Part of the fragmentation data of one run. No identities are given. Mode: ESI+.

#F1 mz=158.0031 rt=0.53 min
78.9977 22
97.0081 57
106.9923 93
125.0027 100
158.0029 3

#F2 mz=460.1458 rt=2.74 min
86.0971 41
287.0911 27
315.0868 27
317.1021 28
333.0977 39
343.0810 25
343.1180 31
351.1080 28
361.0902 63
361.1276 45
362.1473 61
379.1003 100
379.1414 28
389.0800 33
389.1280 45
397.1091 45
407.0876 76
407.1353 56
425.1000 94
425.1519 30
442.1636 29
443.1156 27

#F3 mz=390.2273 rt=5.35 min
81.0706 7
93.0706 9
95.0498 8
95.0861 9
105.0703 8
107.0861 9
123.0807 10
127.0755 7
163.0752 7
220.1329 8
231.1014 8
249.1113 7
291.1233 9
295.1181 9
309.1335 12
327.1449 9
337.1295 11
337.1621 7
346.2379 7
355.1379 17
372.1433 7
390.2272 100

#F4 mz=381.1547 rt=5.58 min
105.0704 48
119.0859 58
143.0859 48
173.0963 54
187.1122 45
201.1280 47
215.1068 50
229.1225 60
257.1173 59
271.1334 64
275.1282 46
289.1442 48
299.1285 59
299.1644 67
303.1599 49
317.1390 100
327.1599 50
335.1494 58
345.1334 77
345.1711 81
363.1454 76
364.1406 52

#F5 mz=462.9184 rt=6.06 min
78.0141 5
79.0219 21
92.0296 5
100.0524 10
105.0373 3
127.0392 100
135.0477 4
163.0156 4
178.0660 4
236.0714 3
462.9197 4

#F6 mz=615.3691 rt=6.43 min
246.2218 9
248.2010 6
401.3531 9
525.4062 4
543.4161 100
579.3928 74
615.3694 84

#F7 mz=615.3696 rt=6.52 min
95.0498 4
95.0864 3
104.1075 3
105.0705 4
109.0650 4
131.0861 5
184.0742 8
246.2218 13
248.2016 7
401.3528 10
525.4046 4
541.4051 5
543.4161 100
579.3927 80
615.3698 79

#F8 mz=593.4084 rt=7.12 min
246.2219 33
507.3940 3
508.3789 6
525.4056 100
557.4321 42

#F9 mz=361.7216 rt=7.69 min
79.0546 4
91.0545 5
105.0699 6
117.0698 3
131.0853 5
145.1008 3
214.1584 9
229.1819 7
231.1793 13
237.1792 8
304.2339 5
305.2235 5
313.2391 4
314.2287 10
335.2354 4
344.2393 100

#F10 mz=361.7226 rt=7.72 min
79.0547 3
91.0546 4
105.0701 5
131.0854 4
214.1586 7
229.1821 6
231.1795 10
237.1794 6
304.2343 4
305.2239 4
313.2396 3
314.2291 9
335.2357 4
343.2321 7
343.7338 5
344.2396 100
361.7219 3

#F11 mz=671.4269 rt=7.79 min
96.0813 6
246.2216 100
567.4158 66
585.4268 8
627.4371 42
671.4271 58

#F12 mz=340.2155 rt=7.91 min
91.0548 5
105.0703 6
119.0858 3
147.0805 16
214.1590 8
229.1826 7
231.1800 11
237.1799 6
313.2219 9
322.2272 100
322.7288 32
340.2155 73

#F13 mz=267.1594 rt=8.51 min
95.0497 13
95.0859 8
99.0810 9
103.0395 27
107.0861 8
109.0652 11
109.1015 6
119.0858 6
121.1017 6
133.1013 6
147.1169 9
151.0754 6
161.1324 6
165.1276 100
189.1274 7
193.0861 26
207.1380 13
221.1537 6
231.1380 9
235.1514 7
249.1486 49
267.1582 52

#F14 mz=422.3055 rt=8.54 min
81.0705 16
91.0548 14
93.0705 19
95.0497 14
95.0865 18
105.0702 19
107.0858 18
109.0651 23
119.0855 17
131.0858 16
133.1015 21
145.1015 19
246.1853 18
263.2563 14
341.2111 15
359.1855 15
369.2065 20
387.1783 16
387.2205 21
390.2193 16
405.1895 14
422.3056 100

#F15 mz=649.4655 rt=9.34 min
81.0706 7
83.0862 10
85.0652 7
93.0704 10
95.0498 8
95.0858 6
104.1073 10
105.0703 11
107.0864 9
109.1017 6
119.0858 6
121.1015 10
133.1017 9
145.1016 6
147.1169 6
157.1014 5
161.0964 8
173.1330 6
184.0742 11
214.1592 7
230.2479 12
649.4655 100

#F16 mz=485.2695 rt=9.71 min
81.0705 4
85.1018 4
95.0861 8
109.1016 4
139.0156 35
177.0312 5
213.0524 6
285.2426 100
405.2402 14
485.2676 4

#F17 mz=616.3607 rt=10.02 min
95.0880 5
104.1095 5
107.0882 4
110.0990 4
119.0881 3
124.1147 4
138.0940 4
156.1047 14
184.0765 5
192.1749 5
220.1697 9
266.2113 7
294.2063 12
318.1466 4
408.3259 6
426.3369 6
482.3628 13
500.3736 31
518.3843 78
580.3397 8
598.3505 9
616.3594 100

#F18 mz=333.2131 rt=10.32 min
85.1018 2
102.9529 2
104.9684 14
119.0858 1
122.9788 12
333.2133 100

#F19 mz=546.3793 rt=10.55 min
81.0705 82
84.0451 42
85.0289 45
93.0705 52
95.0861 100
102.0555 61
104.1074 59
105.0703 47
107.0860 62
109.1017 55
121.1016 49
133.1013 39
135.1171 46
144.0658 59
145.1017 42
147.1171 39
156.1385 54
159.1172 43
161.1326 47
427.3200 51
445.3310 47
546.3860 75

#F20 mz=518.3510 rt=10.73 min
86.0969 4
104.1073 100
132.1019 20

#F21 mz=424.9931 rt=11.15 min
81.0706 12
93.0705 10
95.0862 11
105.0705 7
107.0859 10
109.0653 9
109.1016 13
119.0856 8
123.1172 7
131.0861 7
133.1013 8
135.1170 6
145.1014 7
157.1020 10
173.1328 6
185.1324 6
210.0585 6
250.1348 9
292.1367 8
390.2887 11
407.2957 6
424.9941 100

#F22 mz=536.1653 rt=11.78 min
91.0579 14
149.0449 20
167.0555 26
221.0844 4
223.0637 4
225.0428 5
239.0947 7
281.0509 15
283.0303 7
299.0617 100
344.9763 18
359.0285 9
415.0365 13
503.1069 4

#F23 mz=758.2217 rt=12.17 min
91.0579 36
149.0449 23
167.0554 34
221.0845 10
225.0428 19
227.0216 4
239.0948 22
268.9785 3
281.0503 14
283.0305 6
285.0092 10
299.0617 100
341.0182 4
342.9971 3
344.9767 16
355.0694 13
359.0283 34
415.0360 12
429.0895 9
503.1093 4

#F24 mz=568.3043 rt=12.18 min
81.0705 5
95.0860 4
104.1071 3
160.0969 14
232.1545 9
341.3041 9
486.3792 100
488.3867 6
568.3036 62

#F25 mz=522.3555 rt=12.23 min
104.1074 4
160.0969 14
232.1544 10
331.2401 11
486.3792 99
522.3558 100

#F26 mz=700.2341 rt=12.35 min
91.0580 85
93.0372 4
149.0450 9
167.0557 17
223.0637 23
225.0429 24
227.0227 7
267.0021 4
268.9788 16
281.0520 13
283.0312 6
285.0098 65
297.0819 9
299.0618 79
303.0196 13
342.9984 5
355.0702 100
359.0284 53
371.1014 32
373.0807 14
429.0887 20
445.1207 5

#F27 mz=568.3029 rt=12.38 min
83.0861 3
95.0858 3
109.1017 3
160.0970 15
226.9520 4
232.1532 9
377.1885 5
486.3786 100
488.3838 8
568.3031 55

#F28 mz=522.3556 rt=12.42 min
104.1074 4
160.0970 11
232.1549 6
331.2400 7
486.3792 80
522.3559 100

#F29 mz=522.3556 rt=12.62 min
81.0703 3
104.1074 3
145.0497 3
160.0968 12
232.1541 7
331.2406 9
486.3073 3
486.3793 87
522.3557 100

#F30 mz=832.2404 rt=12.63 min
91.0579 61
93.0375 4
149.0454 18
167.0556 32
221.0845 20
225.0432 28
227.0221 8
239.0951 53
266.9985 5
268.9790 9
281.0513 13
283.0298 10
285.0096 41
299.0618 100
303.0197 7
344.9780 17
355.0701 96
359.0283 33
373.0812 16
415.0370 11
418.9951 6
429.0889 7

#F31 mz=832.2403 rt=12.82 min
91.0579 66
149.0450 23
167.0555 38
221.0847 22
225.0429 27
227.0225 5
239.0950 54
268.9782 12
281.0505 12
283.0300 7
285.0098 40
299.0618 94
303.0202 8
342.9973 3
344.9763 15
355.0700 100
359.0284 27
373.0807 14
415.0356 10
418.9943 10
429.0887 7

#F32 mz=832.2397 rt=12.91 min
91.0579 72
149.0449 25
167.0555 38
221.0844 22
225.0429 28
227.0224 6
239.0950 54
268.9784 11
281.0508 13
283.0307 7
285.0098 41
299.0618 94
303.0203 8
344.9766 18
355.0701 100
359.0284 29
373.0806 13
415.0374 11
418.9955 9
429.0892 7

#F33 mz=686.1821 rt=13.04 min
91.0580 45
221.8680 6
223.0641 29
225.0434 33
227.0225 7
268.9774 17
281.0529 10
285.0096 47
299.0609 61
303.0195 6
355.0697 100
359.0272 10
371.1017 20
373.0798 12

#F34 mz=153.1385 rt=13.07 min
79.9972 5
88.0048 7
89.0025 82
98.0078 34
100.0147 10
101.0116 18
102.0224 6
107.0013 3
110.0168 2
112.0183 14
115.9644 4
117.9598 41
118.9677 5
130.0169 10
135.9702 21
140.9756 11
153.1387 100

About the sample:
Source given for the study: environmental samples
Acquired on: Q Exactive
Preparation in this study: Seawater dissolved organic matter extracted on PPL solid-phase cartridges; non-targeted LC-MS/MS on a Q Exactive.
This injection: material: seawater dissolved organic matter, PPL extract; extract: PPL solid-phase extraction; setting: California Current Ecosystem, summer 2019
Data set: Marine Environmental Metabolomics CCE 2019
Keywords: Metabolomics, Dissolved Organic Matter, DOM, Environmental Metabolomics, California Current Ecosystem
